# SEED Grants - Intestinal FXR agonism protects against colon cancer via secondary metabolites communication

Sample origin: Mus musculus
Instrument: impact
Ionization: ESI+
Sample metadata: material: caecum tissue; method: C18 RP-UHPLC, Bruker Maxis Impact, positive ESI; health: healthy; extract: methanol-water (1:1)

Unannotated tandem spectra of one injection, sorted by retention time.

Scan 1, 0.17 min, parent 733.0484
strong (>30%): 622.028
medium (5-30%): 673.927 645.013 644.012 643.953 640.983 623.046 602.041 602.010 570.815 538.012 488.027 461.944 454.875 377.021 310.988 222.967 190.955 167.023 151.011 130.999 98.974

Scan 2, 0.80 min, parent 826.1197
strong (>30%): 622.029 188.071
medium (5-30%): 623.031 205.096

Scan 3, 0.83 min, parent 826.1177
strong (>30%): 622.028 188.071
medium (5-30%): 623.032 205.096

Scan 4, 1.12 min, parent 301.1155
strong (>30%): 301.117
medium (5-30%): 259.071 255.113 189.013 169.133 134.034
weak (<5%): 256.124 238.111 227.084 216.137 205.083 182.063 176.104 170.098 167.088 164.023 155.080 148.074 136.063 127.083 114.063 108.083

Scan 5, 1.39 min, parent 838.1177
strong (>30%): 622.030
medium (5-30%): 623.038 217.095 144.081
weak (<5%): 218.100

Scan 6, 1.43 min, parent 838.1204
strong (>30%): 622.030
medium (5-30%): 623.034 217.099 144.082

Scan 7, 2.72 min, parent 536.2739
strong (>30%): 536.271 312.193 225.090 215.137 207.076
medium (5-30%): 428.233 427.214 322.140 294.145 259.044 241.080 241.040 237.084 223.030 216.141 213.121 197.091 185.091 183.106 179.081 168.063 129.104

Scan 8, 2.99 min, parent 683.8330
strong (>30%): 622.028
medium (5-30%): 681.857 623.030 614.373 613.368 497.198 403.232 368.153 351.121 313.114 274.189 262.118 246.083 240.098 212.101 175.117 110.070
weak (<5%): 596.348 482.205 323.133 258.110 114.065

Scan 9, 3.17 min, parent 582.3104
strong (>30%): 582.310 451.217 340.150 324.154 225.087 185.090 155.082
medium (5-30%): 452.221 433.206 423.223 405.218 325.155 294.139 278.146 243.177 243.101 231.100 213.083 183.077 156.065 136.080 120.084

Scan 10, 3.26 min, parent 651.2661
strong (>30%): 321.143 303.133
medium (5-30%): 573.760 571.135 570.181 459.133 362.179 322.145 320.128 304.145 294.101 285.095 273.124 261.121 255.145 238.151 235.105 228.131 166.088 159.093 143.080 133.066

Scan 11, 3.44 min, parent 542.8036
strong (>30%): 327.201 216.098 214.118 186.124
medium (5-30%): 430.226 413.255 411.197 333.182 316.138 311.169 295.136 246.141 229.118 228.134 201.124 187.124 187.071 185.093 183.112 141.105 110.069 101.072

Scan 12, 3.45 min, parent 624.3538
strong (>30%): 622.029
medium (5-30%): 540.006 477.990
weak (<5%): 558.017

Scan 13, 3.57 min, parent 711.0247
strong (>30%): 173.128
medium (5-30%): 700.371 687.370 622.032 411.242 394.221 357.173 344.188 229.119 216.095 202.126 202.084 201.122 189.088 175.117 174.130 156.079 136.074 129.102 112.084 86.098
weak (<5%): 303.128

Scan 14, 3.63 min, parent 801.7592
strong (>30%): 187.108
medium (5-30%): 794.521 706.337 573.330 567.354 496.320 408.138 384.229 383.229 381.253 285.164 284.161 268.164 258.145 251.102 197.128 188.110 185.093 171.148 157.096 136.078
weak (<5%): 296.195

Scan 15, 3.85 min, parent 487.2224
strong (>30%): 182.096
medium (5-30%): 198.090 183.100

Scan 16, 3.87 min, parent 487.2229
strong (>30%): 182.096
medium (5-30%): 198.091 183.100

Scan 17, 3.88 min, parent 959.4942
strong (>30%): 431.232 430.229
medium (5-30%): 956.449 949.982 889.256 622.289 544.317 543.311 375.199 342.115 333.174 329.180 316.146 313.152 295.142 246.142 229.118 228.136 216.096 185.092 129.102 86.098

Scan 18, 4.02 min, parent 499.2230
strong (>30%): 196.112
medium (5-30%): 212.107 206.042 197.115
weak (<5%): 169.094 150.094 136.076 130.084

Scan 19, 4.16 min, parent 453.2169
strong (>30%): 351.182 182.096
medium (5-30%): 451.306 450.293 434.159 433.156 404.287 387.202 370.197 369.191 352.181 333.182 327.105 293.210 274.130 271.123 247.084 183.106 110.097 110.074
weak (<5%): 273.097 156.074

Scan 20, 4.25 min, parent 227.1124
strong (>30%): 182.096
medium (5-30%): 210.091 198.089 183.102 181.091 180.084 171.059 170.084 167.075 166.077 165.069 164.061 158.056 157.096 144.043 143.080 134.063 117.078 116.047 91.058
weak (<5%): 165.121 156.079

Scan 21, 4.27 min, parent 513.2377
strong (>30%): 210.128
medium (5-30%): 211.131 196.111

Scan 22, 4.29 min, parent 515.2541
strong (>30%): 210.128
medium (5-30%): 211.131 210.091 196.112

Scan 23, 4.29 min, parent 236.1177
strong (>30%): 182.097
medium (5-30%): 198.066 183.101 181.089 180.082 172.038 167.076 166.076 165.069 144.044
weak (<5%): 158.060

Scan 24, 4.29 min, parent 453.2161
strong (>30%): 406.306 182.095 156.077 110.072
medium (5-30%): 423.658 417.274 416.318 408.323 407.311 332.076 273.132 215.148 157.080 149.099 130.089 121.026 113.094 112.090 83.061
weak (<5%): 412.020 207.066 150.139

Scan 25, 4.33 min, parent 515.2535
strong (>30%): 210.128
medium (5-30%): 515.254 211.132 196.111

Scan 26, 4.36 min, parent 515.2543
strong (>30%): 210.128
medium (5-30%): 515.258 226.122 211.130 210.091 196.112
weak (<5%): 211.095 182.096

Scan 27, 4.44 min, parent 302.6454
strong (>30%): 210.127 196.112
medium (5-30%): 211.133 197.115
weak (<5%): 119.073

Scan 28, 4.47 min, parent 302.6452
strong (>30%): 210.127 196.112
medium (5-30%): 211.133 197.114
weak (<5%): 183.103

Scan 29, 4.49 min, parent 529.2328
strong (>30%): 224.106
medium (5-30%): 225.111 183.081 182.097
weak (<5%): 183.098

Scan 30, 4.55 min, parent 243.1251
strong (>30%): 196.112 182.096
medium (5-30%): 199.097 197.115 183.099 181.088 180.080 172.040 144.044 91.049
weak (<5%): 116.049
